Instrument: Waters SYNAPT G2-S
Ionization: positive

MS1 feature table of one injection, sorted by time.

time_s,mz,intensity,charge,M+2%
115,239.053,2.4e3,-,-
115,254.139,1.9e3,-,-
115,292.083,1.0e3,-,-
119,145.064,2.8e3,-,-
119,222.113,2.4e3,-,-
119,206.082,2.3e3,-,-
119,154.086,2.1e3,-,-
119,292.120,2.0e3,-,-
119,127.052,1.9e3,-,-
119,111.044,1.8e3,-,-
119,286.072,1.8e3,-,-
119,383.095,1.7e3,-,-
119,241.121,1.4e3,-,-
119,204.102,1.3e3,-,-
123,340.147,2.8e3,-,-
123,117.071,2.4e3,-,-
123,279.095,2.4e3,-,-
123,253.069,2.3e3,-,-
123,453.099,2.2e3,-,-
123,110.061,2.1e3,-,-
123,252.123,2.0e3,-,-
123,224.094,1.7e3,-,-
123,264.123,1.6e3,-,-
123,234.114,1.4e3,-,-
128,119.050,2.3e3,-,-
128,280.116,2.1e3,-,-
128,183.065,1.9e3,-,-
131,271.098,2.5e3,-,-
131,211.095,2.4e3,-,-
131,443.153,2.1e3,-,-
131,246.075,2.1e3,-,-
131,135.081,2.1e3,-,-
131,232.097,1.9e3,-,-
131,246.112,1.5e3,-,-
136,205.122,2.7e3,-,-
136,441.172,2.2e3,-,-
136,167.107,2.1e3,-,-
136,249.074,2.1e3,-,-
136,121.065,2.1e3,-,-
136,359.132,2.1e3,-,-
136,313.125,1.9e3,-,-
136,151.112,1.6e3,-,-
136,343.138,1.6e3,-,-
136,469.167,9.7e2,-,-
144,290.196,2.6e3,-,-
144,361.146,2.5e3,-,-
144,293.100,2.4e3,-,-
144,353.158,1.9e3,-,-
144,148.077,1.8e3,-,-
144,221.117,1.2e3,-,-
148,137.096,2.5e3,-,-
148,270.078,2.4e3,-,-
148,230.108,2.0e3,-,-
148,293.136,2.0e3,-,-
148,219.101,2.0e3,-,-
148,371.130,1.5e3,-,-
148,132.102,1.4e3,-,-
152,385.110,2.4e3,-,-
152,161.096,2.2e3,-,-
152,251.089,2.2e3,-,-
152,207.138,1.9e3,-,-
152,255.121,1.7e3,-,-
152,352.118,1.6e3,-,-
152,351.140,1.4e3,-,-
152,236.129,1.3e3,-,-
156,299.147,2.1e3,-,-
156,193.086,2.0e3,-,-
156,121.102,1.9e3,-,-
156,235.095,1.4e3,-,-
156,161.060,1.3e3,-,-
156,453.173,1.0e3,-,-
156,175.076,7.8e2,-,-
160,265.105,2.8e3,-,-
160,471.182,1.8e3,-,-
160,335.159,1.5e3,-,-
160,291.121,1.4e3,-,-
160,339.141,1.2e3,-,-
160,237.110,1.1e3,-,-
165,245.079,1.3e3,-,-
165,161.133,1.2e3,-,-
165,238.107,7.5e2,-,-
168,201.164,1.9e3,-,-
168,245.115,7.2e2,-,-
173,230.080,2.4e3,-,-
173,134.061,1.1e3,-,-
173,279.158,8.3e2,-,-
177,297.112,1.9e3,-,-
177,263.127,1.6e3,-,-
177,170.060,1.1e3,-,-
177,502.168,8.8e2,-,-
177,237.148,8.3e2,-,-
177,457.168,4.4e2,-,-
180,208.096,2.5e3,-,-
180,227.126,2.2e3,-,-
180,273.111,9.7e2,-,-
180,343.134,6.8e2,-,-
185,173.133,2.1e3,-,-
185,253.142,2.0e3,-,-
185,319.115,1.5e3,-,-
185,469.207,1.4e3,-,-
185,463.120,1.1e3,-,-
185,301.075,1.1e3,-,-
185,279.120,1.1e3,-,-
185,349.126,1.0e3,-,-
185,307.152,9.3e2,-,-
185,203.180,8.4e2,-,-
185,505.130,7.1e2,-,-
188,311.183,2.3e3,-,-
188,241.105,2.1e3,-,-
188,152.071,2.0e3,-,-
188,323.157,1.7e3,-,-
188,467.152,1.6e3,-,-
188,411.165,1.5e3,-,-
188,136.932,9.2e2,-,-
188,275.163,6.4e2,-,-
188,355.135,4.8e2,-,-
193,140.069,2.1e3,-,-
193,247.133,2.0e3,-,-
193,287.126,2.0e3,-,-
193,429.117,9.3e2,-,-
193,136.049,8.6e2,-,-
193,481.216,6.9e2,-,-
193,282.131,5.3e2,-,-
197,252.123,2.0e3,-,-
197,153.056,1.9e3,-,-
197,313.112,1.9e3,-,-
197,455.224,1.8e3,-,-
197,229.123,1.5e3,-,-
197,243.121,1.3e3,-,-
197,201.956,6.9e2,-,-
197,217.105,6.2e2,-,-
197,288.105,5.7e2,-,-
197,215.143,4.6e2,-,-
202,273.167,1.8e3,-,-
202,374.253,1.3e3,-,-
202,253.180,1.2e3,-,-
205,277.105,2.7e3,-,-
205,229.142,1.6e3,-,-
205,178.087,1.5e3,-,-
205,232.101,1.5e3,-,-
205,337.163,1.4e3,-,-
205,297.168,1.2e3,-,-
205,144.993,8.2e2,-,-
205,428.159,6.8e2,-,-
205,156.042,3.7e2,-,-
209,151.039,2.6e3,-,-
209,245.116,2.5e3,-,-
209,454.211,1.3e3,-,-
209,445.166,1.0e3,-,-
209,195.138,9.5e2,-,-
209,219.065,7.6e2,-,-
209,379.137,6.9e2,-,-
213,237.044,1.7e3,-,-
213,153.092,1.6e3,-,-
213,271.152,1.3e3,-,-
213,330.138,1.2e3,-,-
213,125.097,8.9e2,-,-
213,218.928,8.5e2,-,-
213,223.907,6.3e2,-,-
217,447.198,1.7e3,-,-
217,231.062,1.2e3,-,-
217,319.153,6.5e2,-,-
217,251.163,4.6e2,-,-
222,205.085,1.7e3,-,-
222,394.197,1.6e3,-,-
222,267.158,1.1e3,-,-
222,292.120,6.7e2,-,-
225,231.100,2.3e3,-,-
225,231.137,1.6e3,-,-
225,307.152,1.5e3,-,-
225,471.221,1.3e3,-,-
225,221.117,1.2e3,-,-
225,437.140,7.5e2,-,-
225,173.079,7.2e2,-,-
225,208.944,7.0e2,-,-
225,220.098,4.5e2,-,-
230,271.133,2.8e3,-,-
230,165.055,2.4e3,-,-
230,201.128,2.2e3,-,-
230,341.147,2.0e3,-,-
230,227.107,2.0e3,-,-
230,349.092,1.8e3,-,-
230,247.132,1.6e3,-,-
230,507.240,1.4e3,-,-
230,401.141,1.0e3,-,-
230,159.081,6.6e2,-,-
230,110.976,4.6e2,-,-
230,110.010,3.4e2,-,-
233,263.090,2.4e3,-,-
233,497.126,2.3e3,-,-
233,405.115,2.2e3,-,-
233,167.107,1.8e3,-,-
233,413.213,1.2e3,-,-
233,321.169,4.8e2,-,-
237,423.125,2.0e3,-,-
237,277.141,1.4e3,-,-
237,421.110,1.3e3,-,-
237,165.128,4.1e2,-,-
242,269.136,2.8e3,-,-
242,459.101,2.0e3,-,-
245,135.081,2.5e3,-,-
245,201.128,2.4e3,-,-
245,335.149,2.2e3,-,-
245,145.065,2.2e3,-,-
245,143.086,1.9e3,-,-
245,171.117,1.7e3,-,-
245,141.070,1.6e3,-,-
245,217.088,1.5e3,-,-
245,142.077,1.3e3,-,-
245,130.078,9.6e2,-,-
245,154.967,8.4e2,-,-
245,411.236,7.8e2,-,-
245,196.976,7.8e2,-,-
245,167.086,6.0e2,-,-
250,141.019,2.1e3,-,-
250,399.162,1.6e3,-,-
250,523.253,1.0e3,-,-
250,409.220,4.1e2,-,-
254,182.058,2.5e3,-,-
254,469.062,1.6e3,-,-
254,257.136,1.0e3,-,-
254,199.149,6.3e2,-,-
258,283.112,1.1e3,-,-
258,431.135,8.3e2,-,-
258,281.134,5.9e2,-,-
262,215.127,1.8e3,-,-
265,169.059,1.9e3,-,-
265,409.184,1.4e3,-,-
265,229.154,8.3e2,-,-
265,481.131,8.2e2,-,-
265,325.161,4.9e2,-,-
270,199.022,2.7e3,-,-
270,133.102,2.6e3,-,-
270,171.080,2.4e3,-,-
270,147.117,2.4e3,-,-
270,165.128,2.3e3,-,-
270,132.081,2.2e3,-,-
270,211.112,2.1e3,-,-
270,217.044,1.9e3,-,-
270,183.116,1.7e3,-,-
270,109.102,1.7e3,-,-
270,189.128,1.4e3,-,-
270,181.122,1.3e3,-,-
270,116.059,1.1e3,-,-
270,199.112,1.0e3,-,-
270,175.149,6.7e2,-,-
274,469.203,2.8e3,-,-
274,443.129,1.9e3,-,-
274,115.040,1.9e3,-,-
274,291.031,1.6e3,-,-
274,273.111,1.6e3,-,-
274,294.170,7.6e2,-,-
274,152.062,4.2e2,-,-
274,465.170,4.0e2,-,-
274,136.049,3.4e2,-,-
278,233.154,1.4e3,-,-
278,339.177,1.1e3,-,-
282,407.167,2.7e3,-,-
282,217.123,2.1e3,-,-
282,370.223,9.7e2,-,-
282,207.137,6.3e2,-,-
282,211.147,4.5e2,-,-
287,219.138,2.7e3,-,-
287,163.112,2.3e3,-,-
287,291.120,1.7e3,-,-
287,415.145,9.9e2,-,-
287,232.996,9.4e2,-,-
287,137.096,6.8e2,-,-
287,152.986,5.1e2,-,-
287,285.075,4.2e2,-,-
287,461.113,4.2e2,-,-
290,271.166,2.6e3,-,-
290,486.232,1.8e3,-,-
290,356.243,1.2e3,-,-
290,411.198,8.5e2,-,-
294,433.110,2.6e3,-,-
294,190.934,2.0e3,-,-
294,307.115,1.2e3,-,-
294,191.143,1.2e3,-,-
294,218.928,1.1e3,-,-
294,151.923,1.1e3,-,-
294,136.932,8.3e2,-,-
294,223.907,8.1e2,-,-
294,201.956,6.0e2,-,-
294,323.184,4.6e2,-,-
294,412.164,3.6e2,-,-
294,377.193,2.3e2,-,-
298,413.142,1.7e3,-,-
298,264.127,9.3e2,-,-
298,112.956,9.2e2,-,-
298,250.900,7.2e2,-,-
298,303.123,3.5e2,-,-
302,305.186,1.8e3,1,-
302,289.103,1.1e3,-,-
302,154.967,9.2e2,-,-
302,142.967,7.0e2,-,-
302,207.066,5.3e2,-,-
302,113.941,5.3e2,-,-
302,209.928,4.7e2,-,-
302,187.149,3.5e2,-,-
302,269.910,3.5e2,-,-
302,135.993,3.2e2,-,-
302,185.115,3.1e2,-,-
302,503.111,2.5e2,-,-
307,209.117,2.3e3,-,-
307,125.987,1.4e3,-,-
307,126.972,1.3e3,-,-
307,158.962,9.4e2,-,-
307,477.253,8.8e2,-,-
307,465.172,7.6e2,-,-
307,177.055,6.9e2,-,-
307,196.913,5.0e2,-,-
307,179.063,4.1e2,-,-
307,110.010,3.5e2,-,-
307,301.141,3.2e2,-,-
310,113.964,2.4e3,-,-
310,245.116,2.2e3,-,-
310,409.183,1.8e3,-,-
310,159.957,1.1e3,-,-
310,236.939,1.0e3,-,-
310,222.112,1.0e3,-,-
310,101.940,3.9e2,-,-
310,307.862,3.5e2,-,-
310,193.133,2.8e2,-,-
310,235.094,2.8e2,-,-
315,268.911,1.8e3,-,-
315,195.067,1.2e3,-,-
315,141.959,1.1e3,-,-
315,167.918,7.6e2,-,-
315,305.102,6.5e2,-,-
315,237.936,5.6e2,-,-
315,179.917,4.6e2,-,-
315,103.956,3.9e2,-,-
315,156.042,3.2e2,-,-
315,282.221,3.2e2,-,-
318,299.201,2.2e3,-,-
318,233.078,2.1e3,-,-
318,533.235,2.0e3,-,-
318,383.131,1.3e3,-,-
318,245.894,8.1e2,-,-
318,209.940,7.7e2,-,-
318,208.944,7.7e2,-,-
318,191.941,7.1e2,-,-
318,114.972,6.3e2,-,-
318,192.949,5.3e2,-,-
318,309.130,4.5e2,-,-
318,117.960,2.6e2,-,-
322,125.096,2.0e3,-,-
322,217.159,8.0e2,-,-
322,184.884,4.2e2,-,-
322,214.918,4.0e2,-,-
322,121.028,3.8e2,-,-
326,130.967,8.0e2,-,-
326,287.100,7.1e2,-,-
326,171.150,7.1e2,-,-
326,245.076,7.0e2,-,-
326,181.072,6.5e2,-,-
326,181.933,4.8e2,-,-
326,346.258,3.9e2,-,-
330,485.139,2.4e3,-,-
330,117.935,8.1e2,-,-
330,131.951,5.4e2,-,-
330,116.951,3.9e2,-,-
330,217.103,3.6e2,-,-
330,331.207,3.1e2,-,-
335,203.107,2.3e3,-,-
335,123.081,2.2e3,-,-
335,149.060,1.0e3,-,-
335,107.049,9.8e2,-,-
335,155.086,4.5e2,-,-
335,193.917,3.5e2,-,-
338,112.957,9.1e2,-,-
338,199.181,4.3e2,-,-
343,409.183,2.7e3,-,-
343,115.965,9.0e2,-,-
346,425.142,1.7e3,-,-
346,373.149,1.1e3,-,-
350,207.101,2.4e3,-,-
350,269.137,1.4e3,-,-
350,367.171,1.1e3,-,-
355,403.134,1.1e3,-,-
358,183.118,2.2e3,-,-
358,385.146,2.2e3,-,-
358,169.102,1.7e3,-,-
358,488.249,1.7e3,-,-
358,255.158,1.4e3,-,-
358,236.169,1.4e3,-,-
358,165.070,1.3e3,-,-
358,205.087,1.1e3,-,-
358,189.165,9.7e2,-,-
363,137.097,2.3e3,-,-
363,467.189,1.7e3,-,-
363,499.213,1.5e3,-,-
363,259.132,1.1e3,-,-
363,141.984,7.3e2,-,-
367,427.159,2.2e3,-,-
367,203.144,1.9e3,-,-
367,217.123,1.6e3,-,-
367,133.065,1.1e3,-,-
372,107.086,2.8e3,-,-
